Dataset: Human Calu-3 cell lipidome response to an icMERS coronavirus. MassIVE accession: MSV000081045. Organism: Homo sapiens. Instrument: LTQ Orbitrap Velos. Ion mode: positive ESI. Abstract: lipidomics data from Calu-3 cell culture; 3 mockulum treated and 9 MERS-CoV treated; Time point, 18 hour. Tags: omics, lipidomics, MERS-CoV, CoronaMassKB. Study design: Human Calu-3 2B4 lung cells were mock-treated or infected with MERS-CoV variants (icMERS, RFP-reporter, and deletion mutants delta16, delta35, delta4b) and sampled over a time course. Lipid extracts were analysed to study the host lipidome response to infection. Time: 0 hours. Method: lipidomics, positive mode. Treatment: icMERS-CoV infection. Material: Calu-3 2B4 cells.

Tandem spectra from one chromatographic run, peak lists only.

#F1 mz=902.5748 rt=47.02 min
{"MZ": [227.2247,286.9573,343.2455,367.2203,455.3676,456.4031,469.3759,470.5051,478.8407,487.2136,565.2014,594.4069,598.6738,603.7230,612.5533,622.6551,625.6716,631.6173,637.4148,694.4220,702.5755,703.6848,717.8693,726.6732,727.6785,743.8071,780.6213,782.5955,808.7665,815.6003,817.8076,820.6749,843.7365,844.6160,885.0718,893.9829], "int": [0.184,0.061,0.080,0.099,1.000,0.726,0.734,0.734,0.044,0.057,0.044,0.053,0.074,0.225,0.045,0.163,0.161,0.067,0.077,0.058,0.106,0.046,0.143,0.145,0.054,0.059,0.086,0.149,0.047,0.244,0.240,0.065,0.164,0.080,0.333,0.176]}

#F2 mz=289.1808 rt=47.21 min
{"MZ": [105.0987,106.0398,107.0447,109.0733,113.1339,114.0730,115.1574,124.0000,135.1776,149.0316,161.1970,163.1792,165.0607,167.0307,175.1766,177.1164,184.0310,186.0878,200.0277,212.1689,215.2073,217.2033,224.9890,227.1802,228.2645,229.1271,230.0816,233.1620,243.1606,245.1229,248.9706,261.2034,271.1474,271.9868,273.2655,274.1030], "int": [0.280,0.426,0.180,0.020,0.055,0.068,0.037,0.038,0.166,0.155,0.070,0.068,0.046,0.093,0.137,0.178,0.022,0.076,0.056,0.087,0.090,0.078,0.032,0.341,0.180,0.167,0.147,0.203,0.029,0.073,0.092,0.035,1.000,0.568,0.068,0.072]}

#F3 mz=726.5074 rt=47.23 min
{"MZ": [146.9816,184.0730,237.2212,413.2053,439.2220,513.2379,521.4560,542.4852,543.4377,569.3010,625.3667,667.4291,726.5018], "int": [1.000,0.110,0.028,0.026,0.039,0.022,0.520,0.034,0.704,0.033,0.026,0.202,0.070]}

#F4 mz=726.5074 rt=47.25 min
{"MZ": [543.4741,544.5711,667.4650,668.4732,681.4601], "int": [0.145,0.022,1.000,0.137,0.044]}

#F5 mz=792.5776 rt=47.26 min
{"MZ": [91.0546,124.9997,126.8947,164.8785,178.8251,184.0732,189.8472,254.0092,269.9318,270.1625,288.1916,310.2717,341.3090,341.7578,366.8984,385.2724,407.3996,412.7489,437.2012,440.4997,463.2181,481.2223,481.8899,705.4413,718.3720,733.1246,743.0055], "int": [0.028,0.055,0.032,0.031,0.025,1.000,0.027,0.027,0.026,0.026,0.031,0.062,0.038,0.027,0.028,0.140,0.030,0.025,0.090,0.028,0.104,0.036,0.031,0.044,0.025,0.025,0.029]}

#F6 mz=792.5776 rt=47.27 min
{"MZ": [183.9419,310.3061,311.2772,367.2391,385.2689,392.2969,403.3892,408.2866,435.2360,437.2055,463.2950,481.2823,526.2113,569.2027,583.5734,605.4858,606.5422,607.6797,620.4559,650.7958,651.6163,668.8822,689.5433,691.5275,694.7402,705.5626,732.7894,733.5244,749.5259,757.6660,760.8025,762.5108,773.0965,774.6876,775.5837,784.2272], "int": [0.225,0.153,0.037,0.029,1.000,0.027,0.035,0.226,0.056,0.343,0.438,0.035,0.034,0.054,0.034,0.143,0.157,0.357,0.047,0.074,0.557,0.051,0.032,0.056,0.035,0.202,0.040,0.084,0.056,0.032,0.058,0.041,0.031,0.348,0.164,0.043]}

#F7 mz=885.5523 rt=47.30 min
{"MZ": [159.1169,184.0726,205.2278,267.1286,267.2090,283.0184,284.0210,285.0255,285.2211,313.2745,341.2474,341.3036,369.2771,374.4125,387.4242,470.3018,475.4402,543.1737,625.5174,783.6603,836.8646], "int": [0.152,0.498,0.155,0.183,0.237,1.000,0.281,0.200,0.235,0.414,0.590,0.750,0.217,0.182,0.186,0.170,0.190,0.147,0.775,0.173,0.165]}

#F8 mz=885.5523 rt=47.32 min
{"MZ": [243.1681,282.9864,313.2864,341.3737,369.3359,625.5660,643.6116,723.6687,800.7009,827.5066,867.5203,868.7531], "int": [0.020,0.020,0.027,0.098,0.027,1.000,0.020,0.027,0.096,0.024,0.053,0.030]}

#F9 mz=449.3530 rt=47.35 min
{"MZ": [85.0191,86.0444,99.0266,100.0029,141.0278,142.0372,143.1078,148.9271,149.9856,150.9521,289.1096,290.1386,291.1042,307.2210,308.1452,309.1587,391.4181,431.4059], "int": [0.233,0.104,0.176,0.106,0.727,0.533,0.159,0.067,0.049,0.034,0.417,1.000,0.958,0.048,0.157,0.204,0.023,0.190]}

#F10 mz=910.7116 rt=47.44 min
{"MZ": [106.0594,179.2275,184.0744,203.0510,265.0074,273.8788,283.0186,284.0217,441.2353,560.0972,593.0071,627.5354,628.5374,650.5161,656.3602,803.5870], "int": [0.020,0.022,0.031,0.035,0.025,0.020,1.000,0.159,0.024,0.028,0.020,0.027,0.184,0.043,0.021,0.021]}

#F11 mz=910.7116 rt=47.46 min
{"MZ": [265.0463,269.0998,282.9880,284.0368,284.8476,567.3738,627.6343,628.5766,629.6218,649.6149,650.6763,651.5463,667.5497,668.6199,669.4372,711.6660,716.2017,726.5367,748.5273,790.5479,809.7458,823.8759,850.6327,883.4496,892.8143,893.7642,902.2227], "int": [0.024,0.020,0.421,0.129,0.031,0.025,0.048,0.157,0.044,0.128,1.000,0.114,0.038,0.026,0.029,0.046,0.031,0.041,0.028,0.022,0.024,0.023,0.034,0.021,0.044,0.026,0.026]}

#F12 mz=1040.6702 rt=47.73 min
{"MZ": [252.1895,458.2115,489.6596,518.5317,536.5721,554.6879,627.2961,698.7276,706.5468,716.1378,716.8757,768.5602,798.6057,844.3010,844.9572,860.6851,878.7913,901.6354,1022.8027,1023.7117], "int": [0.028,0.021,0.024,0.084,0.266,0.102,0.048,0.077,0.057,0.043,0.022,0.029,0.082,0.058,0.031,0.079,0.143,0.037,1.000,0.075]}

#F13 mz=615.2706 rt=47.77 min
{"MZ": [239.2192,240.1876,327.3611,328.3579,340.0903,341.1493,342.0483,597.3229,598.3002], "int": [0.289,0.086,0.111,0.157,0.067,0.038,0.126,0.188,1.000]}

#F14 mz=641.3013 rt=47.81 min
{"MZ": [167.0512,195.1169,227.2390,239.1748,314.3828,317.2822,322.1248,340.0834,341.3044,354.2984,355.4079,361.3705,372.3510,383.3600,386.4662,437.3176,453.7047,457.7063,469.5187,475.9027,485.3910,509.3895,511.3379,517.4782,542.4572,545.6993,549.3503,552.5424,567.6131,581.5671,583.3818,585.4624,596.2786,609.6194,623.4187,624.5807], "int": [0.116,0.229,0.109,0.155,0.132,0.166,0.133,0.142,0.313,0.290,0.253,0.097,0.100,0.130,0.113,0.134,0.105,0.092,0.318,0.152,0.093,0.120,0.108,0.887,0.126,0.123,0.091,0.103,0.108,0.143,0.153,0.684,0.238,0.155,1.000,0.727]}

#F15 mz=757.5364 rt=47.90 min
{"MZ": [91.8781,95.0846,124.0650,149.0444,155.0106,155.9702,168.0735,184.0732,185.0767,225.0416,238.7382,265.2501,281.0524,283.2627,299.0639,308.3344,339.2887,400.2877,485.8127,539.5754,670.4732,712.9974,733.2563], "int": [0.070,0.084,0.063,0.107,0.438,0.061,0.075,1.000,0.271,0.092,0.088,0.175,0.206,0.246,0.150,0.064,0.707,0.245,0.090,0.070,0.078,0.077,0.064]}

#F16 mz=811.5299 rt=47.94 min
{"MZ": [103.0892,109.1009,119.0864,133.1017,134.9020,146.9816,151.1760,184.0730,185.0768,196.2434,197.0815,298.8263,305.9795,339.2893,340.2917,341.3048,342.3065,373.9945,374.0273,417.3810,424.4119,445.0174,491.1266,521.4586,543.4394,620.4114,626.5225,667.4294,726.5029,785.8336], "int": [0.043,0.046,0.044,0.057,0.045,0.217,0.042,1.000,0.079,0.046,0.043,0.047,0.086,0.105,0.090,0.128,0.126,0.036,0.042,0.042,0.055,0.040,0.045,0.060,0.178,0.043,0.417,0.137,0.079,0.051]}

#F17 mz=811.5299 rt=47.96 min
{"MZ": [625.5847,626.6432,713.7188,726.5864,751.6768,752.7719,793.7587], "int": [0.127,1.000,0.039,0.106,0.047,0.026,0.021]}

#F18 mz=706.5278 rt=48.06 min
{"MZ": [184.0242,185.0339,186.0041,688.8190], "int": [1.000,0.249,0.103,0.043]}

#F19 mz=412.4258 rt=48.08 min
{"MZ": [107.0821,152.1172,167.0284,189.1415,213.1030,222.1089,227.1485,237.1663,246.2121,252.1962,255.2313,259.3032,268.2357,273.2881,282.2713,287.2757,301.2379,302.0911,303.3694,305.6739,313.3378,326.3574,342.3872,343.3994,352.4034,353.3130,354.3735,359.2351,366.4242,367.2005,372.1536,382.4460,385.2891,394.3696,395.4025,398.3949], "int": [0.033,0.027,0.028,0.073,0.027,0.055,0.049,0.023,0.025,0.032,0.027,0.031,0.045,0.022,0.034,0.030,0.743,0.026,0.067,0.031,0.032,0.037,0.028,0.031,0.175,0.083,0.034,0.029,0.048,0.074,0.023,0.107,0.046,1.000,0.812,0.027]}

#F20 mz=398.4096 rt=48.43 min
{"MZ": [97.0813,135.0576,147.1093,189.0471,199.0545,200.0531,217.0967,225.0793,227.2600,236.0816,243.1698,255.2131,268.2710,273.2430,282.2726,285.1080,298.2477,299.1372,301.1153,303.3535,309.2710,310.3786,314.2056,329.1957,336.2904,337.0909,338.3233,339.2591,340.2465,343.0883,348.2597,363.2416,370.4198,371.4532,380.2476,381.2974], "int": [0.040,0.032,0.077,0.034,0.110,0.071,0.062,0.037,0.036,0.033,0.039,0.028,0.029,0.046,0.032,0.036,0.085,1.000,0.031,0.027,0.043,0.044,0.072,0.027,0.046,0.038,0.029,0.065,0.031,0.062,0.031,0.029,0.281,0.070,0.481,0.406]}

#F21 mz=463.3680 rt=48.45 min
{"MZ": [85.0965,86.0481,99.0210,100.0905,141.0948,142.0958,143.0566,149.0583,155.1526,156.1878,157.1655,165.1226,183.0074,193.1321,211.0623,289.2546,290.1804,291.1647,295.0364,302.3194,303.3293,304.2182,305.2438,307.2569,308.2474,309.2785,321.3232,322.2957,323.2438,333.2108,351.2922,403.4414,421.3642,427.4289,445.5277,446.3734], "int": [0.434,0.297,0.575,0.254,0.966,0.689,0.164,0.098,0.394,0.404,0.135,0.326,0.076,0.121,0.248,0.456,1.000,0.855,0.296,0.090,0.232,0.716,0.869,0.110,0.300,0.427,0.159,0.348,0.353,0.138,0.719,0.097,0.108,0.086,0.794,0.325]}

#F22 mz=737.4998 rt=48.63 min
{"MZ": [113.0194,184.0732,185.0769,186.0768,186.7746,229.2310,239.9138,307.6800,403.0199,639.4372,646.8084,656.4555], "int": [0.033,1.000,0.149,0.047,0.035,0.037,0.037,0.035,0.037,0.048,0.040,0.044]}

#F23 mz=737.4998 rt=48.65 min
{"MZ": [184.1432,184.9438,211.1311,330.1559,347.3908,364.4495,378.4628,401.1824,431.8891,473.4529,481.2427,482.4617,499.1526,535.4620,552.6330,579.8043,595.9681,596.6544,597.6242,615.6582,618.7385,625.6145,632.9155,639.5060,646.5140,658.0402,659.6968,677.5324,678.4993,679.5639,692.5220,701.8110,702.7023,718.9318,719.7947,720.7930], "int": [0.364,0.066,0.040,0.035,0.074,0.044,0.055,0.043,0.050,0.041,0.064,0.086,0.032,0.035,0.121,0.096,0.331,1.000,0.036,0.037,0.033,0.041,0.071,0.240,0.033,0.068,0.052,0.062,0.106,0.173,0.098,0.065,0.040,0.108,0.051,0.056]}

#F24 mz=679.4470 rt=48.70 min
{"MZ": [184.0731,185.0768,383.1394,439.2023,455.1972,493.2496,495.2648,511.2601,549.3120,551.3271,567.3226,605.3754,623.3853,661.4374], "int": [0.685,0.104,0.039,0.256,0.125,0.093,0.278,1.000,0.089,0.070,0.512,0.063,0.093,0.034]}

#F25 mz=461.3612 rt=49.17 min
{"MZ": [83.1135,85.0340,99.0562,113.0754,141.0614,148.9659,155.0883,289.0984,301.3412,303.1284,307.1916,321.2193,443.3918], "int": [0.033,0.282,0.305,0.096,0.642,0.082,0.657,1.000,0.025,0.958,0.294,0.292,0.024]}

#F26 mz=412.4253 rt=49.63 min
{"MZ": [301.1638,352.2995,384.3785,394.4424,395.3727], "int": [0.123,0.022,0.033,1.000,0.140]}

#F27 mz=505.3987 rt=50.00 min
{"MZ": [123.0045,126.1617,136.0023,137.0250,160.9470,255.1687,319.7561,332.2809,347.3645,370.8402,372.3004,377.3405,385.4491,391.4822,392.4143,407.4289,417.4032,418.3979,421.6823,423.3601,428.2649,431.4645,436.4971,440.3932,445.4395,446.1193,447.3756,449.4398,459.4912,460.4842,463.3773,469.3268,487.4757,488.4957,489.2555,497.1297], "int": [0.038,0.027,0.045,0.108,0.036,0.030,0.034,0.036,0.065,0.064,0.048,0.022,0.036,0.028,0.037,0.027,0.050,0.037,0.030,0.026,0.030,0.028,0.036,0.034,0.190,0.026,0.137,0.111,0.113,0.048,0.056,0.064,1.000,0.372,0.060,0.255]}

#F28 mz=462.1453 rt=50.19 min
{"MZ": [121.1311,147.0653,149.0221,149.0450,150.0447,172.9214,182.1426,216.8085,225.0410,226.8588,333.0789,341.0179,342.0177,359.0292,360.0285,430.0895,432.6607], "int": [0.036,0.098,0.056,0.236,0.056,0.034,0.045,0.039,0.047,0.030,0.035,0.371,1.000,0.232,0.643,0.297,0.034]}

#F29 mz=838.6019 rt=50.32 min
{"MZ": [627.5637,651.5546,652.6036,653.5544,697.5472,780.5879], "int": [0.162,0.097,0.175,1.000,0.097,0.027]}

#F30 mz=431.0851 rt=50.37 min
{"MZ": [320.9853,341.0355,342.0342,343.0265,344.0303,359.0060,360.0447,361.0204], "int": [0.027,0.163,0.158,1.000,0.066,0.026,0.022,0.117]}

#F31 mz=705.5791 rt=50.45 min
{"MZ": [184.0349,185.0090,186.0301,686.6443,687.7590], "int": [1.000,0.274,0.091,0.058,0.110]}

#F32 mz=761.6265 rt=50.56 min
{"MZ": [183.9909,184.9648,282.0548,284.0009,496.3686,504.6943,507.1159,523.3326,576.6089,620.6102,663.5659,701.5250,702.5699,744.4575], "int": [1.000,0.158,0.027,0.021,0.036,0.056,0.031,0.049,0.146,0.020,0.044,0.028,0.098,0.040]}

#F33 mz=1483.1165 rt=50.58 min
{"MZ": [703.6038,717.5757,779.9307,780.6086,794.6080,963.6335], "int": [0.491,0.035,0.037,0.810,0.089,1.000]}

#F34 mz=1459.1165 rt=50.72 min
{"MZ": [685.7543,703.6633,717.7673,756.0396,756.6536,757.2657,770.7200,939.6588,1400.0908], "int": [0.029,0.512,0.034,0.052,0.727,0.037,0.092,1.000,0.026]}

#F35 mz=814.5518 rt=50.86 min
{"MZ": [91.0536,95.0849,119.0852,123.1164,184.0728,185.0773,203.1785,204.1824,267.2679,269.2270,341.3039,342.3073,343.3110,362.2770,375.2718,603.5320,627.5320,628.5349,629.5399,715.5632,716.4656], "int": [0.029,0.033,0.022,0.021,0.627,0.031,0.050,0.023,0.023,0.021,0.237,0.313,0.146,0.029,0.033,0.090,0.115,0.177,1.000,0.021,0.268]}

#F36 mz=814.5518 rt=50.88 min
{"MZ": [603.5856,627.6422,628.6705,629.6242,716.5782,756.6248], "int": [0.036,0.126,0.191,1.000,0.058,0.075]}

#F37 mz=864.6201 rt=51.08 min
{"MZ": [540.6586,604.4286,653.6151,678.7817,679.6204,683.6954,738.6533,763.5490,766.7490,782.5616,799.3968,805.8605,806.7011,846.6113,847.5148], "int": [0.041,0.024,1.000,0.036,0.302,0.023,0.024,0.048,0.031,0.020,0.037,0.041,0.187,0.068,0.028]}

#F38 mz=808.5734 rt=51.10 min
{"MZ": [183.9528,184.9474,186.0368,227.1511,255.1576,283.2259,387.1771,523.4730,525.3066,621.6148,623.6006,625.5703,650.4866,654.6015,666.4460,726.5763,749.5962,790.6541,791.5943], "int": [1.000,0.250,0.106,0.105,0.348,0.198,0.029,0.030,0.028,0.024,0.100,0.025,0.021,0.121,0.029,0.099,0.082,0.045,0.074]}

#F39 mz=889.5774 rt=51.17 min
{"MZ": [119.9430,184.0732,196.8669,203.8783,213.9476,215.1534,235.8385,274.9500,287.0865,289.2536,308.7343,317.0602,341.3059,345.2771,371.4130,413.3319,487.8991,593.5465,629.5543,656.5767,845.4659], "int": [0.052,1.000,0.066,0.056,0.060,0.053,0.048,0.056,0.049,0.151,0.055,0.099,0.150,0.195,0.053,0.064,0.054,0.058,0.174,0.062,0.051]}

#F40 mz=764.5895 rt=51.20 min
{"MZ": [183.9632,577.5325,578.6022,579.5717,623.5262,666.5691,705.7052,706.5740], "int": [0.094,0.035,0.044,0.216,1.000,0.075,0.026,0.742]}
